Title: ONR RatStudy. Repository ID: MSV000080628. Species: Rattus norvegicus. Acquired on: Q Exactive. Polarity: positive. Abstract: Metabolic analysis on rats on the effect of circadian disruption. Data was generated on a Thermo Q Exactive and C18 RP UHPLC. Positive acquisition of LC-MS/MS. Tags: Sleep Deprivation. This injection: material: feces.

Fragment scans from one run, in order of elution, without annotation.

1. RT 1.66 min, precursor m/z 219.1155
```text
160.076; 100
161.060; 5
161.079; 13
172.953; 7
194.943; 24
202.086; 7
```

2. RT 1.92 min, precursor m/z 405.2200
```text
71.086; 4
86.097; 3
344.943; 4
387.216; 20
405.225; 100
```

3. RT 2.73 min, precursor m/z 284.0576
```text
187.005; 7
225.021; 6
243.031; 10
261.042; 100
262.045; 13
279.052; 5
```

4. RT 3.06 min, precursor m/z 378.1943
```text
133.101; 7
215.180; 100
216.183; 20
261.185; 4
297.152; 19
343.158; 6
```

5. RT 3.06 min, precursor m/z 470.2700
```text
83.086; 13
126.091; 18
166.087; 21
180.102; 12
285.159; 5
301.154; 51
302.157; 12
345.141; 5
345.181; 100
346.183; 18
470.265; 92
```

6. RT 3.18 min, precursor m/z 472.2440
```text
124.076; 4
168.065; 6
180.102; 100
181.105; 11
303.170; 32
304.173; 6
347.161; 35
348.164; 7
```

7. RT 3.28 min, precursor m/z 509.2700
```text
144.081; 29
168.102; 13
180.102; 100
181.106; 9
217.098; 10
293.186; 8
305.185; 8
```

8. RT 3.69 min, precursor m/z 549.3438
```text
299.175; 43
300.182; 100
301.186; 15
424.260; 4
425.265; 12
549.342; 35
```

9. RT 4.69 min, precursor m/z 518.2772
```text
79.067; 7
149.045; 8
167.055; 31
299.060; 58
308.244; 8
401.289; 8
413.236; 74
414.242; 11
431.246; 93
432.251; 39
449.258; 100
450.262; 28
466.251; 9
467.270; 71
468.274; 15
477.252; 13
495.263; 66
496.265; 10
```

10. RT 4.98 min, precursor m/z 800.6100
```text
80.984; 5
138.904; 5
205.930; 6
337.252; 34
355.264; 100
356.267; 38
357.279; 26
373.274; 58
374.275; 29
408.313; 70
409.315; 12
662.118; 7
```

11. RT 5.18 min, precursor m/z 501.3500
```text
59.061; 37
69.071; 49
81.070; 68
89.060; 84
95.086; 60
103.039; 48
105.069; 41
109.101; 81
121.101; 45
133.086; 79
161.132; 46
187.111; 88
459.248; 100
```

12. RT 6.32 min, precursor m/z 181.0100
```text
73.065; 4
98.961; 9
116.972; 100
125.972; 5
139.988; 84
140.996; 19
164.082; 4
```

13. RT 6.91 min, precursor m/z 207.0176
```text
59.050; 5
73.065; 38
115.964; 100
133.975; 29
149.071; 8
156.991; 7
165.113; 16
165.991; 14
166.097; 7
184.002; 19
```

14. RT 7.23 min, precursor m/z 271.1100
```text
57.070; 90
93.884; 80
187.886; 100
```

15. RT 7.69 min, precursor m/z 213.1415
```text
148.977; 10
162.993; 28
189.008; 11
190.987; 8
191.024; 100
213.141; 12
```

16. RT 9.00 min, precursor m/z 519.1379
```text
59.918; 5
91.057; 36
149.045; 8
167.055; 52
238.020; 6
281.050; 10
299.061; 100
300.062; 29
392.308; 7
483.006; 7
```
